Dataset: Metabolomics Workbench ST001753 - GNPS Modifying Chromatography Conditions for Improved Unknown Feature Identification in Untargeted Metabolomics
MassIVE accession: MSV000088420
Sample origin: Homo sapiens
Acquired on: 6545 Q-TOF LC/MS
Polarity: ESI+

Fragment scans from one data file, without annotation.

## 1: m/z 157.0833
# m/z | Relative
50.9533 | 47
51.9403 | 48
52.9478 | 28
57.0697 | 57
89.9842 | 24
90.0070 | 2
94.9425 | 11
96.9365 | 100
141.0661 | 23

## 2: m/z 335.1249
# m/z | Relative
64.9764 | 20
90.9771 | 12
91.0457 | 13
91.0889 | 1
92.0573 | 5
205.0213 | 5
205.1063 | 11
215.0607 | 6
317.2106 | 11
335.1238 | 100

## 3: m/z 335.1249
# m/z | Relative
71.0851 | 22
125.0779 | 5
187.1067 | 2
279.0675 | 10
290.0080 | 15
322.9087 | 4
335.1257 | 100

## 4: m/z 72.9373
# m/z | Relative
42.8987 | 3
43.0171 | 1
44.0504 | 40
44.9963 | 15
45.0347 | 99
45.0530 | 16
46.0649 | 7
55.9346 | 100
57.0583 | 13
72.9372 | 38

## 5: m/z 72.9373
# m/z | Relative
41.0387 | 25
43.0174 | 5
44.0483 | 13
45.0153 | 3
45.0322 | 10
45.0526 | 11
45.2581 | 1
45.7962 | 1
46.0640 | 2
55.9347 | 97
56.0032 | 3
57.0564 | 7
72.9374 | 100

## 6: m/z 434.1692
# m/z | Relative
57.0703 | 6
64.9767 | 2
71.0830 | 1
83.0843 | 2
90.9762 | 3
158.9634 | 4
163.0599 | 11
237.0356 | 1
237.0784 | 100
238.0805 | 10
279.7965 | 3
281.0387 | 2
281.0552 | 3
295.8275 | 3
321.1414 | 2
325.8120 | 4
339.8225 | 1
351.8172 | 1
371.0419 | 1
385.0844 | 2
401.8258 | 1

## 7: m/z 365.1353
# m/z | Relative
90.9753 | 17
121.0613 | 11
126.0458 | 6
128.1081 | 16
160.9633 | 11
193.1404 | 11
203.0504 | 20
203.1036 | 1
229.9074 | 8
235.8609 | 1
242.2179 | 5
243.0952 | 11
243.1443 | 1
252.9588 | 1
253.0389 | 2
253.1353 | 2
304.1981 | 4
307.2702 | 7
319.1282 | 9
321.8533 | 2
333.1114 | 1
365.1335 | 100

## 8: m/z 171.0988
# m/z | Relative
52.9460 | 41
54.9460 | 97
54.9722 | 6
72.9341 | 19
80.9605 | 100
81.0027 | 3
81.9352 | 68
84.9306 | 60
86.9321 | 39
97.9402 | 22
112.0770 | 11
127.0552 | 74

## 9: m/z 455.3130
# m/z | Relative
57.0693 | 11
104.9930 | 4
185.0531 | 2
275.7919 | 5
310.1690 | 1
315.1519 | 6
321.1300 | 2
353.8103 | 1
364.7851 | 1
394.6987 | 1
399.2435 | 1
409.2871 | 4
410.7781 | 2
422.8150 | 1
452.3116 | 1
455.3144 | 100

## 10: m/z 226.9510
# m/z | Relative
46.9843 | 2
51.9387 | 3
64.9777 | 1
73.0387 | 11
90.9771 | 100
91.0126 | 2
91.0292 | 1
91.0526 | 2
126.1014 | 4
130.1589 | 4
137.0053 | 3
167.0172 | 12
197.0365 | 2

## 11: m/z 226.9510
# m/z | Relative
69.0692 | 6
90.9762 | 100
137.0926 | 1
157.8863 | 3
167.0186 | 13
167.0609 | 10

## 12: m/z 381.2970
# m/z | Relative
45.0336 | 3
64.9753 | 7
90.9744 | 7
155.0129 | 2
156.8724 | 1
163.0581 | 8
242.0602 | 17
245.0750 | 8
283.3107 | 5
307.0245 | 13
314.2561 | 2
321.1655 | 9
353.2192 | 3
381.2996 | 100
